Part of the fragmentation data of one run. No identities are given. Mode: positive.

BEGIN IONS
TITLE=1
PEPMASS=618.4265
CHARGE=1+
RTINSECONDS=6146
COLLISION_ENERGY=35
207.150 68
221.131 169
223.162 60
391.369 78
525.475 999
526.534 91
559.521 79
581.484 124
599.539 699
600.672 226
END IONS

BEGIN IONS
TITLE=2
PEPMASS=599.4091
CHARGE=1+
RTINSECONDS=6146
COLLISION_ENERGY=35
221.124 288
247.239 112
359.181 114
377.253 117
419.314 127
431.432 135
507.395 608
543.505 113
581.536 999
582.455 309
END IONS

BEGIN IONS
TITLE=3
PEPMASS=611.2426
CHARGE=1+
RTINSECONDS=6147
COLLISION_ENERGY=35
491.458 44
523.392 160
550.340 128
551.405 999
552.534 108
565.457 31
582.502 136
583.440 955
584.424 112
593.400 69
END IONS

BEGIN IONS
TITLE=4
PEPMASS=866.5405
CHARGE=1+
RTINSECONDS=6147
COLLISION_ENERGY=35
467.568 173
485.440 377
503.358 599
513.899 115
521.172 435
667.426 287
673.404 122
685.252 659
847.767 261
849.110 999
END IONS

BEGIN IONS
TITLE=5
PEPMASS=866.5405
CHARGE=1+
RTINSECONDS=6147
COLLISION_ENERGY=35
485.499 344
503.370 453
521.281 384
649.412 107
667.312 204
685.180 961
813.216 70
831.155 119
849.143 999
850.026 67
END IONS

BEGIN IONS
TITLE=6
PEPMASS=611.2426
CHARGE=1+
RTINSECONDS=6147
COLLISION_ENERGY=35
523.335 156
524.339 53
533.326 39
551.366 999
552.342 359
565.423 44
579.401 42
583.368 971
584.369 352
593.418 51
END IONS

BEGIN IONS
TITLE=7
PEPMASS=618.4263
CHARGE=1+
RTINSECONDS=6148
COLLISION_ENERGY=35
221.125 198
225.161 88
233.217 78
352.321 119
365.362 90
525.458 999
526.428 162
581.600 168
599.507 770
600.540 383
END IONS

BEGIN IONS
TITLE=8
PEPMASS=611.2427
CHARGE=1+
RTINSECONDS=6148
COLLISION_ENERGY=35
491.397 48
523.364 168
550.607 207
551.373 951
552.335 151
579.414 33
582.587 210
583.409 999
584.332 117
593.438 63
END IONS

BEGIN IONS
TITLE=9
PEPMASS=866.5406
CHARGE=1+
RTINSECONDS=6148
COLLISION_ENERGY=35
485.547 388
503.220 297
521.322 781
631.298 215
667.126 284
685.104 999
795.938 175
831.186 267
848.139 327
849.080 962
END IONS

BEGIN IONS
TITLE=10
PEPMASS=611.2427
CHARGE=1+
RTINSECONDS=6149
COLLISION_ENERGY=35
491.353 45
523.337 144
524.348 44
533.357 36
551.334 970
552.381 353
565.415 36
583.403 999
584.367 340
593.295 64
END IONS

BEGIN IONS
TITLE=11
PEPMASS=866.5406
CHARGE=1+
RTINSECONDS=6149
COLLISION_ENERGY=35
467.525 78
485.452 276
503.387 461
521.203 481
649.411 115
667.213 206
685.157 999
831.210 175
848.662 140
849.299 772
END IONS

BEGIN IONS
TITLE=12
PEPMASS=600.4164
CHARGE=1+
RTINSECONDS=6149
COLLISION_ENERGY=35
221.213 505
237.123 202
255.170 245
299.161 207
507.377 784
508.529 258
520.410 406
564.405 209
581.465 642
582.464 999
END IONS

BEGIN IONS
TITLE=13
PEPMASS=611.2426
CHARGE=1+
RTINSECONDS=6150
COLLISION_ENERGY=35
491.370 37
523.372 148
550.480 147
551.382 999
552.347 118
565.431 33
582.409 136
583.420 964
584.484 109
593.405 69
END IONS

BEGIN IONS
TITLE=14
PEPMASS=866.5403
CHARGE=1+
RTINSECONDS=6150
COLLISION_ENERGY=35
485.471 287
503.447 580
521.185 350
631.792 124
649.505 315
667.139 180
685.250 999
831.157 86
847.640 99
849.153 910
END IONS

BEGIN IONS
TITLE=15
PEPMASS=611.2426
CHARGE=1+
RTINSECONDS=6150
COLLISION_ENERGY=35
491.330 39
523.382 144
524.443 49
551.339 999
552.363 350
565.419 30
579.324 31
583.378 913
584.364 384
593.378 47
END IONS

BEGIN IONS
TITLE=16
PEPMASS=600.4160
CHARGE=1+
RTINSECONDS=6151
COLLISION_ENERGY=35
221.204 475
237.099 199
255.290 257
352.339 185
391.358 182
507.445 808
508.506 238
520.427 375
581.454 789
582.473 999
END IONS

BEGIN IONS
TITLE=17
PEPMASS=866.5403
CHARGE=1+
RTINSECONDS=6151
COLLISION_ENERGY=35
485.461 326
503.393 501
521.200 485
649.527 112
667.277 204
684.595 143
685.230 999
831.253 164
848.629 147
849.249 791
END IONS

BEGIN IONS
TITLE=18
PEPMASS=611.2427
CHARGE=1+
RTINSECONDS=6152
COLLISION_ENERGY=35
491.390 34
523.472 137
550.306 137
551.369 999
552.453 113
565.424 38
582.522 152
583.432 920
584.500 134
593.398 46
END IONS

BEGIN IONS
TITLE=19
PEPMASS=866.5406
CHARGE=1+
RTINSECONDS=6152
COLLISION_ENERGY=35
485.482 443
503.553 490
521.018 481
521.624 187
649.391 200
666.895 186
685.142 999
831.085 176
847.670 224
849.230 823
END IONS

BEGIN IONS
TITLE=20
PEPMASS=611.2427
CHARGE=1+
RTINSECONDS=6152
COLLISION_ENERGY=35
491.361 41
523.395 159
524.404 66
533.302 37
551.354 999
552.345 368
565.476 36
583.398 962
584.390 352
593.363 57
END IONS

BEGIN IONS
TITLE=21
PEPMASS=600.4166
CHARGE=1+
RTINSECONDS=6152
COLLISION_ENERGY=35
221.109 517
255.113 242
299.271 252
352.360 231
507.416 654
508.477 251
520.447 361
525.425 248
581.547 999
582.493 935
END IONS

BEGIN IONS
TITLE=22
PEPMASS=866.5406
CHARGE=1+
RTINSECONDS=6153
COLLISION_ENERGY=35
485.507 324
503.394 473
521.183 407
649.440 105
667.304 220
685.138 999
686.454 117
831.238 144
849.133 932
850.085 177
END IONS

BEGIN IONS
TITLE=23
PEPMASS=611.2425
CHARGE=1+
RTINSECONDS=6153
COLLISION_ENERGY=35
491.469 43
523.401 158
550.349 123
551.365 999
552.397 107
565.436 34
582.505 144
583.447 912
584.456 129
593.571 44
END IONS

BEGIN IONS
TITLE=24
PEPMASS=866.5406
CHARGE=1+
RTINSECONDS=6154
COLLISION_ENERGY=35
485.529 426
503.230 540
521.196 394
649.649 457
667.216 373
684.932 520
792.118 324
821.688 267
848.334 692
849.253 999
END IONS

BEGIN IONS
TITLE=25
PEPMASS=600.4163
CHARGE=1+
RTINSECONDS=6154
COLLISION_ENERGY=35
221.121 310
255.212 207
507.358 590
508.468 267
520.366 412
525.542 173
564.402 167
567.410 175
581.509 574
582.500 999
END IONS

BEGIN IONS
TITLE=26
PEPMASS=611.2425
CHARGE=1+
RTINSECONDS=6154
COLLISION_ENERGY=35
491.302 49
523.335 159
524.373 59
551.358 999
552.355 325
565.344 35
579.326 33
583.381 975
584.397 334
593.388 59
END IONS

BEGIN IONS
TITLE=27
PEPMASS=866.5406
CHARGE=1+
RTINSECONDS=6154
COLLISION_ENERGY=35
467.526 73
485.495 354
503.366 461
521.178 471
649.352 94
667.233 218
685.099 999
831.252 187
848.676 242
849.308 683
END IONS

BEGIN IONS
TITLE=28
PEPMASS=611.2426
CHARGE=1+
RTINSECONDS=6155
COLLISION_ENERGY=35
491.410 44
523.373 149
550.309 125
551.347 999
552.474 104
565.442 38
582.548 180
583.395 913
584.357 114
593.419 53
END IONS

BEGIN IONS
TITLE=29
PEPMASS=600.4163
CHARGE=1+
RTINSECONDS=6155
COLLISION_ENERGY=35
209.163 258
221.147 480
233.153 277
255.157 329
299.311 268
507.494 500
520.628 224
525.427 330
581.470 864
582.555 999
END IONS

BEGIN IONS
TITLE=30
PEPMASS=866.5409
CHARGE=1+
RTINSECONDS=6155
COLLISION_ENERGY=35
503.301 738
555.470 436
571.645 607
583.706 443
637.947 999
739.529 498
807.880 497
822.782 581
847.890 942
849.106 520
END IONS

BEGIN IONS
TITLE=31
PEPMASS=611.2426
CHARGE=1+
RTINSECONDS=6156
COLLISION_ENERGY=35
491.374 37
523.286 145
524.389 57
533.352 38
551.348 999
552.412 327
565.405 41
583.365 931
584.383 331
593.316 57
END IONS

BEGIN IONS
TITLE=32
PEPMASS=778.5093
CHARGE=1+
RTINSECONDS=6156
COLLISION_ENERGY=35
447.159 470
499.391 340
532.449 420
604.611 370
715.713 356
717.498 405
728.407 920
735.412 494
759.881 838
760.767 999
END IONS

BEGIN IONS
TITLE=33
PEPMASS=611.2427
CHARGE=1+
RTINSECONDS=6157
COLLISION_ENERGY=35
491.404 40
523.385 153
550.297 130
551.370 999
552.460 134
565.354 50
582.327 136
583.387 963
584.444 135
593.424 56
END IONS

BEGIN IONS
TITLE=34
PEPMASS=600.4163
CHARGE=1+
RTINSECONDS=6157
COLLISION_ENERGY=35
221.131 630
255.149 344
507.444 516
508.499 348
520.429 307
525.435 339
564.640 275
567.450 315
581.624 999
582.513 893
END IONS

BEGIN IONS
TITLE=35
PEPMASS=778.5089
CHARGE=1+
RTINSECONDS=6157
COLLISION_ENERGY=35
532.780 290
543.553 231
621.579 231
663.948 313
677.565 276
719.694 313
731.618 259
733.916 471
759.682 601
760.628 999
END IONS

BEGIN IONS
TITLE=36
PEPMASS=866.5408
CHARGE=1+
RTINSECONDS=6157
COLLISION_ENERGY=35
485.520 553
507.263 396
521.193 447
667.033 312
685.017 830
701.970 353
819.902 309
847.589 999
848.522 869
849.194 969
END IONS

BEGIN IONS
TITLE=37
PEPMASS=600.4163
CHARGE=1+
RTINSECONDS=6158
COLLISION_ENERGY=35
221.183 387
255.171 353
269.218 205
365.380 189
383.357 209
508.579 289
520.517 254
564.403 247
582.505 999
583.489 542
END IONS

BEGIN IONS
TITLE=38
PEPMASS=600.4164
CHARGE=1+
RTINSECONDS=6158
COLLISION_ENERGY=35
221.090 443
255.238 390
299.214 243
507.413 462
508.511 267
520.383 291
525.403 383
564.588 232
581.488 820
582.526 999
END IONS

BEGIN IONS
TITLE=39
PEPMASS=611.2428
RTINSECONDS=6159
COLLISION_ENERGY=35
491.320 49
523.402 150
550.577 197
551.369 999
552.452 123
579.391 45
582.547 166
583.398 906
584.431 135
593.397 59
END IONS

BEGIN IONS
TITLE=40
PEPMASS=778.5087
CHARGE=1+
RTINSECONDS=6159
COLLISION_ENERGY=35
539.468 346
592.245 406
703.848 665
719.517 465
721.724 351
733.417 430
734.073 983
744.081 386
759.740 999
760.659 533
END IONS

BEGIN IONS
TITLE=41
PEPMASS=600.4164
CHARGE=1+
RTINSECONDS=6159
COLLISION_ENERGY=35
209.139 159
221.196 305
255.212 202
287.233 162
383.307 159
508.435 175
564.473 164
567.541 161
582.506 999
583.495 270
END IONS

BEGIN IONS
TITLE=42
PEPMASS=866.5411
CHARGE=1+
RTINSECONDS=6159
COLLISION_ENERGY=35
501.436 235
521.336 999
667.138 336
681.585 231
685.148 520
766.716 233
767.404 370
819.610 348
847.848 869
849.036 874
END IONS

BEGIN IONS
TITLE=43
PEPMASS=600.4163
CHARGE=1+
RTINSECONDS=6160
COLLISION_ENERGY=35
209.141 216
221.112 478
352.287 219
365.345 213
507.431 438
525.439 349
564.651 220
567.461 254
581.505 756
582.477 999
END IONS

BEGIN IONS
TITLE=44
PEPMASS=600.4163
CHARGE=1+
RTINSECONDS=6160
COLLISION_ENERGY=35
221.109 423
233.202 165
237.259 178
255.241 282
352.208 219
383.441 201
508.411 260
520.484 186
582.496 999
583.479 518
END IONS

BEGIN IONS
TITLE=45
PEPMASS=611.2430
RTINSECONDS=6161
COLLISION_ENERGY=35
491.265 41
523.350 157
550.523 246
551.384 959
552.410 122
565.402 41
582.575 183
583.426 999
584.472 89
593.392 76
END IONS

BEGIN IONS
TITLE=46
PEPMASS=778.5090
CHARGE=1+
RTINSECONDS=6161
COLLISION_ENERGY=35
613.704 518
660.285 999
689.908 537
697.873 465
715.709 842
721.110 554
722.850 456
732.690 503
735.516 431
760.682 745
END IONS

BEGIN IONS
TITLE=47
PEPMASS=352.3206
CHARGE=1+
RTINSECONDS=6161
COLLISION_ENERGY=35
299.341 25
317.317 68
334.659 128
335.310 999
END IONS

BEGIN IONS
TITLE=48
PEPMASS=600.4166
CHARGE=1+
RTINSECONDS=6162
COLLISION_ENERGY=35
221.229 423
237.205 180
352.352 172
507.393 480
508.394 224
525.432 199
564.596 203
567.509 225
581.491 677
582.523 999
END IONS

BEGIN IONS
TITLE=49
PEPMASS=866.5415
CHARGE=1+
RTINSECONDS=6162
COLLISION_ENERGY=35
485.424 773
521.401 401
631.512 390
667.071 416
685.112 845
763.612 471
795.598 406
829.701 607
847.678 994
849.169 999
END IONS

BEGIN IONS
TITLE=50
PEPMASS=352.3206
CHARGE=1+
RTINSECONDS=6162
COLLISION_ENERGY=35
299.348 21
317.321 60
335.273 999
END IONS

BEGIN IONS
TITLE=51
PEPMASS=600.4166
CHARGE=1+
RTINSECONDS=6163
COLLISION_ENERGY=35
221.177 260
255.188 282
287.259 151
352.355 184
508.436 208
520.418 156
564.523 168
567.530 156
582.459 999
583.450 400
END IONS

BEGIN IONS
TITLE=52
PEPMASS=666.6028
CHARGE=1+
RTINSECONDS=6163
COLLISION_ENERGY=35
334.331 30
335.346 26
647.762 999
648.791 121
END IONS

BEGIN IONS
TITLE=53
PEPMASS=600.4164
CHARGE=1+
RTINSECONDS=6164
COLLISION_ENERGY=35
221.158 499
233.196 161
255.142 193
377.406 194
383.287 165
391.235 161
507.461 542
525.443 186
581.525 999
582.492 849
END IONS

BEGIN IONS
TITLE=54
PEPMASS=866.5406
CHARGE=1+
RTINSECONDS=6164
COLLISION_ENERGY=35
485.452 554
503.367 707
521.410 779
589.785 656
731.667 380
739.600 382
822.014 424
830.202 508
847.882 831
848.781 999
END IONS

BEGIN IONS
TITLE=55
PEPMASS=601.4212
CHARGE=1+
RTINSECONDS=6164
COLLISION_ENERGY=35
221.163 285
255.238 333
299.336 199
383.351 182
508.273 315
520.468 177
564.466 236
567.477 215
582.480 999
583.563 289
END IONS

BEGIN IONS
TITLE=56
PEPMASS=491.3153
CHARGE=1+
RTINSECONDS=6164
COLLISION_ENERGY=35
269.116 184
279.203 161
309.262 143
417.337 164
433.422 421
445.234 158
449.727 146
455.314 269
472.459 500
473.413 999
END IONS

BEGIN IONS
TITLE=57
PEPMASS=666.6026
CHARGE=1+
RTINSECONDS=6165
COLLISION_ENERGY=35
335.379 25
647.738 999
648.664 212
END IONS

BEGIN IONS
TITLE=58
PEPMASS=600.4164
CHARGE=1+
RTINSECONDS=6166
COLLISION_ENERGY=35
221.223 386
223.283 183
255.242 189
365.287 180
391.283 188
507.391 507
508.364 222
525.311 181
581.499 901
582.551 999
END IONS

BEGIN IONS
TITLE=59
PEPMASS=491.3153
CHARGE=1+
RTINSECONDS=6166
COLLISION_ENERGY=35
235.278 87
269.246 164
377.262 105
391.372 126
417.343 180
433.348 262
445.506 100
455.446 132
463.352 108
473.400 999
END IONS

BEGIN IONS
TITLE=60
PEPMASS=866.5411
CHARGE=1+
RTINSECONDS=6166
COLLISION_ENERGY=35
485.590 863
503.549 632
521.078 655
571.438 581
644.545 427
685.271 357
821.595 355
837.809 429
847.958 999
848.767 456
END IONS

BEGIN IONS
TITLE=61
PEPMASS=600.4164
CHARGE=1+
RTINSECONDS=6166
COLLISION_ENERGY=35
209.176 141
221.224 347
255.236 259
270.163 172
383.234 144
508.503 248
564.480 205
567.631 167
582.468 999
583.532 227
END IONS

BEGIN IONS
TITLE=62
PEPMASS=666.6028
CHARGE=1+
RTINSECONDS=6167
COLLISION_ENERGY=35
311.297 37
335.355 36
623.410 22
637.897 23
647.731 999
648.815 169
END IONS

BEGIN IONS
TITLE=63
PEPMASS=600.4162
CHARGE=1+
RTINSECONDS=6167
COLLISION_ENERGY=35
221.072 362
233.222 164
255.255 169
507.436 599
508.489 194
539.479 168
563.457 169
564.482 196
581.570 999
582.521 659
END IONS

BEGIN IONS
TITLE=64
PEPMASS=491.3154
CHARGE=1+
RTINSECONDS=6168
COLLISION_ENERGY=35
269.152 139
293.342 115
403.258 126
431.653 110
433.376 191
445.382 112
449.734 155
463.497 141
472.419 357
473.418 999
END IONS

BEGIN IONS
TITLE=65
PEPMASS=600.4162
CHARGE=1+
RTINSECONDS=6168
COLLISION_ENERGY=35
221.146 240
237.227 143
255.188 293
263.263 140
273.187 145
508.419 277
520.323 230
564.425 237
582.474 999
583.489 325
END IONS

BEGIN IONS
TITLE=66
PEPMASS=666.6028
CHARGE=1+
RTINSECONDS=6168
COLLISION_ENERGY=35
511.104 28
546.606 27
606.649 56
608.365 26
647.725 999
648.714 104
END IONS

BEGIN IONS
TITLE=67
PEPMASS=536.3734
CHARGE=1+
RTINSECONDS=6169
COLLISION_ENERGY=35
417.245 139
447.441 116
463.513 134
475.573 115
477.505 135
478.542 153
490.499 150
517.500 999
518.501 619
528.057 170
END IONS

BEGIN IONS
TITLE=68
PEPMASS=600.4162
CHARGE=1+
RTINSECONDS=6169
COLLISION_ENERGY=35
209.204 235
221.096 465
255.197 349
383.309 199
507.574 438
508.529 315
539.370 268
564.631 301
581.493 884
582.454 999
END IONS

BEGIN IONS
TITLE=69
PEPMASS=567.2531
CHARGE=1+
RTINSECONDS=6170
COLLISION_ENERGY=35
435.237 51
493.367 62
494.347 218
495.393 115
507.386 308
508.400 999
509.371 343
548.504 85
549.395 418
550.386 157
END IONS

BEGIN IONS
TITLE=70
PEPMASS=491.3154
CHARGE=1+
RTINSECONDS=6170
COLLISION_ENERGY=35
255.131 122
269.261 215
361.319 160
391.206 104
399.491 111
431.320 123
433.389 316
445.292 132
455.252 124
473.438 999
END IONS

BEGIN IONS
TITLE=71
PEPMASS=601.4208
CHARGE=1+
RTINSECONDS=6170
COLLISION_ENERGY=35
221.052 192
237.223 165
255.204 195
347.305 137
360.345 135
383.392 214
508.439 220
564.519 210
582.462 999
583.439 284
END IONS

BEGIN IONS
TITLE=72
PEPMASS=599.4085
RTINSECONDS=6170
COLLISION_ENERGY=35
221.193 212
507.537 257
524.407 437
525.517 171
535.345 144
539.409 445
553.157 163
571.532 221
580.536 335
581.463 999
END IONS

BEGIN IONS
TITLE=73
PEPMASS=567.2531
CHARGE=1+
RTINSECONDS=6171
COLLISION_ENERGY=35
493.371 74
494.398 228
495.425 101
507.438 406
508.403 999
509.381 345
548.637 85
549.367 414
550.375 145
552.402 57
END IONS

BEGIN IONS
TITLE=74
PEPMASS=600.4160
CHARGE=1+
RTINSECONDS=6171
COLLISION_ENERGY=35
221.097 298
233.191 223
255.082 266
365.312 208
507.431 639
508.370 278
520.487 237
564.572 210
581.494 808
582.457 999
END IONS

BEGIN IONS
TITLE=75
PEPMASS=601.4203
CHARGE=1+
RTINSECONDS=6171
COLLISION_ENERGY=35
221.104 242
223.151 154
255.182 253
347.409 153
352.374 172
383.321 194
508.431 296
564.430 236
582.450 999
583.455 466
END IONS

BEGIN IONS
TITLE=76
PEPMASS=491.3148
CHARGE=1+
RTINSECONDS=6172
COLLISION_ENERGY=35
269.261 144
271.082 92
377.300 109
403.343 143
433.445 306
445.190 107
455.519 255
463.363 171
472.512 429
473.496 999
END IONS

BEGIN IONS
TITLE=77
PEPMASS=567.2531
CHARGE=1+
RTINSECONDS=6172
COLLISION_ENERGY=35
489.341 62
494.390 226
495.338 194
507.393 234
508.401 999
509.373 654
510.325 105
549.374 573
550.394 306
551.376 69
END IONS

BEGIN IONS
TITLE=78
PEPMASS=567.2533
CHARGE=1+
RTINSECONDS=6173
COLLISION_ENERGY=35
494.350 256
495.346 115
506.867 77
507.599 380
508.411 999
509.472 361
548.545 76
549.385 424
550.376 172
552.390 62
END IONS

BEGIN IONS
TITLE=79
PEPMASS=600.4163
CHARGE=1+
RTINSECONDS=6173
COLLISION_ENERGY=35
209.134 146
221.016 445
365.312 134
507.411 522
508.463 146
520.487 140
539.339 165
564.550 146
581.532 999
582.560 539
END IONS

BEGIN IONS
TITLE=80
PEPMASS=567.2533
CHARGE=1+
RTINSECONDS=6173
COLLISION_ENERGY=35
489.437 54
494.373 236
495.354 167
507.344 257
508.380 999
509.354 596
510.408 125
549.369 587
550.434 256
551.400 57
END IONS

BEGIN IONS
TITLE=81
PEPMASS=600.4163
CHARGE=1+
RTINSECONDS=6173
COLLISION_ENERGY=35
209.183 156
221.172 195
255.252 202
352.296 143
365.376 127
508.479 237
564.494 277
567.425 148
582.451 999
583.450 391
END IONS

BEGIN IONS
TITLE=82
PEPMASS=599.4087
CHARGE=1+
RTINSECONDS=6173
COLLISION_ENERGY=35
371.202 220
524.374 838
525.439 259
535.395 387
539.434 876
553.156 284
570.349 214
571.476 559
580.484 681
581.484 999
END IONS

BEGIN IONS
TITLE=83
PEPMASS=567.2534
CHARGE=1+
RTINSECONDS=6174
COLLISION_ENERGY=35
489.379 54
493.321 58
494.379 205
495.400 101
507.429 368
508.421 999
509.410 309
548.534 91
549.376 425
550.383 138
END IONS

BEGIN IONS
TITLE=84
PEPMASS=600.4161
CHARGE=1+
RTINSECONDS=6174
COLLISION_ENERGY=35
209.192 214
221.085 418
233.162 243
365.297 204
377.229 188
507.437 587
508.354 303
564.521 208
581.435 999
582.447 809
END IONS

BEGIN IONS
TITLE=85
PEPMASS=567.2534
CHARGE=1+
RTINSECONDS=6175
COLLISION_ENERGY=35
489.287 66
494.393 224
495.360 149
507.487 246
508.408 999
509.388 592
510.435 85
549.404 541
550.381 258
552.339 54
END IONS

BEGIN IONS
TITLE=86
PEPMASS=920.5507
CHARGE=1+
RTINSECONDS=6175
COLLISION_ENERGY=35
557.721 163
721.522 226
755.948 214
859.562 283
875.776 202
876.788 174
884.094 170
885.548 999
901.453 319
902.789 288
END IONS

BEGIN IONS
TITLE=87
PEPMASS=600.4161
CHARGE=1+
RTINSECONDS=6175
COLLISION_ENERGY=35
209.186 150
221.095 322
237.147 161
255.263 193
383.374 142
507.844 148
508.588 179
564.479 205
582.430 999
583.452 325
END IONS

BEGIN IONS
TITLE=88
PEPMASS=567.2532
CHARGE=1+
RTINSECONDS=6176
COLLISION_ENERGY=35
489.362 53
493.514 70
494.365 222
495.397 129
507.461 395
508.401 999
509.468 336
548.410 73
549.378 461
550.351 172
END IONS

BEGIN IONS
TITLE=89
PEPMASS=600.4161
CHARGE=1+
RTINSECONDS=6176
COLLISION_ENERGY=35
221.077 439
233.190 160
299.282 128
365.401 183
391.357 172
507.416 678
508.535 227
563.570 176
581.475 999
582.542 624
END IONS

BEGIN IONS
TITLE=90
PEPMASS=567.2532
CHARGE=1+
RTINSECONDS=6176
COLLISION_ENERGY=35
494.302 228
495.432 180
507.493 281
508.416 999
509.353 599
510.459 99
549.378 611
550.379 259
551.411 65
552.318 68
END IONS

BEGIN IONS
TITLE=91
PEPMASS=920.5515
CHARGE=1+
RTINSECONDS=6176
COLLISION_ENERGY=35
576.460 197
680.333 198
721.531 509
831.993 194
859.575 273
873.300 315
874.638 218
876.594 207
885.430 999
901.602 699
END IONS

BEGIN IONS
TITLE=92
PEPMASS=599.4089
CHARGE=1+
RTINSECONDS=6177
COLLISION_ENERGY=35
221.118 317
299.269 151
391.347 171
507.443 550
524.413 173
539.437 148
563.420 130
571.364 140
580.690 201
581.460 999
END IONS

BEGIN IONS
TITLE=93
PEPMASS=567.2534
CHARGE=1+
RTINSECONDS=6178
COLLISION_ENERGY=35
489.379 49
493.237 66
494.336 227
495.384 130
507.477 347
508.380 999
509.406 350
548.487 93
549.405 431
550.410 145
END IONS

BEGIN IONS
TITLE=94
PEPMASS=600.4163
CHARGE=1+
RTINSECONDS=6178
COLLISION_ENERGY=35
209.159 198
221.113 539
237.211 147
391.369 195
507.420 724
508.418 242
520.254 148
563.525 193
581.520 999
582.535 670
END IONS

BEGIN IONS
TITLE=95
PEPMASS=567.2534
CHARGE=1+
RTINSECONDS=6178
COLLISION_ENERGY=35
489.312 68
494.370 228
495.380 182
496.427 66
507.466 364
508.389 999
509.411 706
510.374 107
549.368 644
550.405 291
END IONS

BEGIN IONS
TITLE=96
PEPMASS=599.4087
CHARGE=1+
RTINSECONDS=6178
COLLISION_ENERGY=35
221.165 363
299.218 135
391.247 184
419.398 176
507.411 580
535.324 154
563.429 290
571.430 155
580.955 551
581.600 999
END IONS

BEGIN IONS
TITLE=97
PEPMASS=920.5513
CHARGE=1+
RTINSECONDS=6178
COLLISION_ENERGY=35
463.554 181
529.590 145
641.343 150
721.559 653
857.822 152
860.129 149
885.033 190
885.655 702
901.825 999
902.803 246
END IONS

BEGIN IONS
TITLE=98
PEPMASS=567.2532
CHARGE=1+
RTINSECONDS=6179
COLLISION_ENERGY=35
493.230 67
494.344 197
495.372 103
507.403 346
508.359 999
509.353 288
548.344 58
549.385 403
550.378 142
552.253 66
END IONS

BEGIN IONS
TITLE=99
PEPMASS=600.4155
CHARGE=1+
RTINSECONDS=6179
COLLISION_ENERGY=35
221.105 503
299.357 181
365.300 174
391.457 202
419.357 170
507.464 620
508.481 171
564.567 164
581.545 999
582.522 566
END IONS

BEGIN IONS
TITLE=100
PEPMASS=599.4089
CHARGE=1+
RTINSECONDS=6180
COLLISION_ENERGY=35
221.178 410
299.288 123
391.361 205
419.402 178
431.371 179
507.356 683
541.556 137
571.419 198
580.440 216
581.481 999
END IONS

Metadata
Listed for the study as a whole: Petroselinum crispum, blank sample
MS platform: LTQ-FT (Thermo Fisher Scientific)
Sample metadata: organism: Petroselinum crispum; treatment: cultivation shelf grown, 15N labeled; cultivar: Paramount; tissue: shoot
Data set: LC-MS analysis of parsley
Accession: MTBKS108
